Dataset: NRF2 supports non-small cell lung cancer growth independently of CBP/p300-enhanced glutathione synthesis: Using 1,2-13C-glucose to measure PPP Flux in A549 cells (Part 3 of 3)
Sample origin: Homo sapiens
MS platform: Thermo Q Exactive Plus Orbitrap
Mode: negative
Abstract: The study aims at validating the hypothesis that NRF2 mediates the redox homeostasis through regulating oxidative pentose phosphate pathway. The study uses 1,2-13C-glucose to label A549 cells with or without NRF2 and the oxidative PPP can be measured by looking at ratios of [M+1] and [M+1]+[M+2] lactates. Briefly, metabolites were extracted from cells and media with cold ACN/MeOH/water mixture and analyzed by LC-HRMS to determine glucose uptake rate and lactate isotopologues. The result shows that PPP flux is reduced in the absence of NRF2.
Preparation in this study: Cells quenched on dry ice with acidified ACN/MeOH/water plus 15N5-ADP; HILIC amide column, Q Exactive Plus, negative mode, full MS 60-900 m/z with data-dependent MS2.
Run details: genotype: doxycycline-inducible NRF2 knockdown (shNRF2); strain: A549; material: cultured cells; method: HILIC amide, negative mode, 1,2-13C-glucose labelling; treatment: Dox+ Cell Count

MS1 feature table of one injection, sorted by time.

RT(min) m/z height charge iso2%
4.33 268.041 4.4e5 - -
4.33 79.450 1.1e6 - -
4.33 331.002 5.6e5 - -
4.33 703.028 5.4e5 - -
4.33 144.024 4.5e5 - -
4.33 550.612 4.3e5 - -
4.33 137.759 3.5e5 - -
4.33 716.042 5.1e6 1 -
4.33 528.066 3.5e6 1 -
4.33 70.338 2.8e6 - -
4.33 386.780 1.1e6 - -
4.33 468.701 6.8e5 - -
4.33 68.781 5.7e5 - -
4.34 141.011 5.2e6 - -
4.34 620.023 2.5e6 - -
4.34 610.069 1.9e6 - -
4.34 432.047 8.7e5 - -
4.34 370.011 6.0e5 - -
4.34 186.038 2.7e6 - -
4.34 259.091 2.5e6 - -
4.34 692.073 1.1e6 - -
4.34 687.008 1.0e6 - -
4.34 350.044 1.0e6 - -
4.34 61.338 7.2e5 - -
4.34 514.051 6.8e5 - -
4.34 362.982 6.7e5 - -
4.34 774.075 5.0e5 - -
4.34 77.893 3.6e5 - -
4.35 141.020 4.7e6 - -
4.35 141.033 8.0e5 - -
4.35 117.018 6.8e5 - -
4.35 101.023 4.2e5 - -
4.35 210.007 1.3e6 - -
4.36 127.046 7.6e5 - -
4.36 94.979 3.8e5 - -
4.37 61.226 1.4e6 - -
4.37 387.272 1.1e6 - -
4.37 79.450 1.1e6 - -
4.37 70.337 7.6e5 - -
4.37 469.359 6.9e5 - -
4.37 880.048 3.4e5 - -
4.37 114.935 3.3e5 - -
4.37 798.045 1.4e6 - -
4.37 636.044 5.8e5 - -
4.37 73.028 4.6e5 - -
4.37 70.450 4.2e5 - -
4.37 305.195 1.2e6 - -
4.37 223.127 7.3e5 - -
4.37 143.023 5.9e5 - -
4.37 551.448 4.1e5 - -
4.38 96.757 7.1e5 - -
4.38 580.059 3.8e6 - -
4.38 387.053 1.6e6 - -
4.38 744.066 1.1e6 - -
4.38 341.109 9.6e5 - -
4.38 229.080 6.3e5 - -
4.38 68.781 4.8e5 - -
4.39 252.046 2.9e6 - -
4.39 662.063 2.0e6 - -
4.39 215.065 8.0e5 - -
4.39 238.031 5.2e6 - -
4.39 648.047 4.7e6 1 -
4.39 185.054 5.7e5 - -
4.39 486.045 5.1e5 - -
4.39 95.981 4.5e5 - -
4.40 730.050 2.5e6 1 -
4.40 142.011 2.2e6 - -
4.40 581.056 4.8e5 - -
4.40 306.019 1.6e6 - -
4.40 812.053 8.8e5 - -
4.40 171.038 6.5e5 - -
4.40 248.980 4.6e5 - -
4.40 248.966 4.4e5 - -
4.40 485.044 1.9e6 - -
4.40 197.006 6.4e5 - -
4.40 115.039 3.8e5 - -
4.41 197.057 7.8e5 - -
4.41 468.702 6.2e5 - -
4.41 300.992 5.0e5 - -
4.41 249.976 4.2e5 - -
4.41 390.034 7.4e5 - -
4.42 184.058 4.4e6 - -
4.42 512.071 1.8e6 - -
4.42 266.062 1.3e6 - -
4.42 79.450 1.0e6 - -
4.42 73.028 4.6e5 - -
4.42 102.055 2.8e6 - -
4.42 430.068 2.1e6 - -
4.42 348.065 2.0e6 - -
4.42 304.851 1.1e6 - -
4.42 386.780 1.0e6 - -
4.42 594.075 9.9e5 - -
4.42 158.938 7.8e5 - -
4.42 117.258 6.0e5 - -
4.42 90.046 5.8e5 - -
4.42 109.985 4.5e5 - -
4.42 70.450 4.4e5 - -
4.42 550.617 4.0e5 - -
4.43 225.024 1.9e6 - -
4.43 387.047 1.0e6 - -
